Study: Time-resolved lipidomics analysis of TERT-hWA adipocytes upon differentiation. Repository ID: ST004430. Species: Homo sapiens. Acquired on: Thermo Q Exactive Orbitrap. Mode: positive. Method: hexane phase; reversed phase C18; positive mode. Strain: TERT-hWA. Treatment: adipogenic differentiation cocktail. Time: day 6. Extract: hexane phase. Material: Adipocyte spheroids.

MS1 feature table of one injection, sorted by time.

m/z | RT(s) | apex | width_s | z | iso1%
381.3411 | 721 | 3.8e4 | 43 | - | -
316.1755 | 721 | 3.8e4 | 65 | - | -
638.5723 | 724 | 1.3e5 | 13 | - | -
574.5182 | 724 | 9.7e4 | 19 | - | -
552.5361 | 724 | 7.9e4 | 11 | - | -
563.8219 | 724 | 3.7e4 | 13 | - | -
1147.3285 | 727 | 1.1e5 | 11 | 1 | 99
683.4872 | 727 | 4.1e4 | 13 | - | -
489.8765 | 727 | 3.6e4 | 46 | - | -
1117.7491 | 729 | 1.1e5 | 13 | - | -
296.2434 | 729 | 4.2e4 | 83 | - | -
582.8632 | 729 | 3.5e4 | 21 | - | -
407.2825 | 729 | 3.4e4 | 72 | - | -
605.4551 | 732 | 2.2e5 | 16 | 1 | 34
474.4888 | 732 | 6.7e4 | 21 | - | -
549.4877 | 732 | 5.4e4 | 11 | - | -
414.3132 | 732 | 4.2e4 | 54 | - | -
309.2836 | 732 | 3.6e4 | 56 | - | -
715.4730 | 735 | 2.0e5 | 13 | 1 | 57
563.4653 | 735 | 1.7e5 | 13 | - | -
352.2334 | 735 | 4.8e4 | 51 | - | -
717.3877 | 737 | 2.0e5 | 16 | 1 | 61
456.2303 | 737 | 5.3e4 | 121 | - | -
315.1782 | 737 | 4.0e4 | 24 | - | -
641.5125 | 740 | 2.6e5 | 19 | 1 | 42
636.5572 | 740 | 1.9e5 | 21 | 1 | 44
534.4893 | 740 | 1.5e5 | 13 | - | -
555.4183 | 740 | 7.6e4 | 11 | - | -
562.5204 | 740 | 6.7e4 | 16 | - | -
334.2226 | 740 | 5.6e4 | 123 | - | -
541.4505 | 740 | 3.9e4 | 113 | - | -
490.4020 | 743 | 8.8e4 | 13 | - | -
622.5417 | 743 | 7.7e4 | 11 | - | -
489.3949 | 743 | 7.6e4 | 11 | - | -
657.4871 | 743 | 6.2e4 | 11 | - | -
295.2268 | 743 | 4.3e4 | 37 | - | -
672.5257 | 743 | 3.7e4 | 29 | - | -
326.2687 | 743 | 3.7e4 | 37 | - | -
549.4303 | 745 | 7.0e4 | 13 | - | -
544.4745 | 745 | 5.9e4 | 16 | - | -
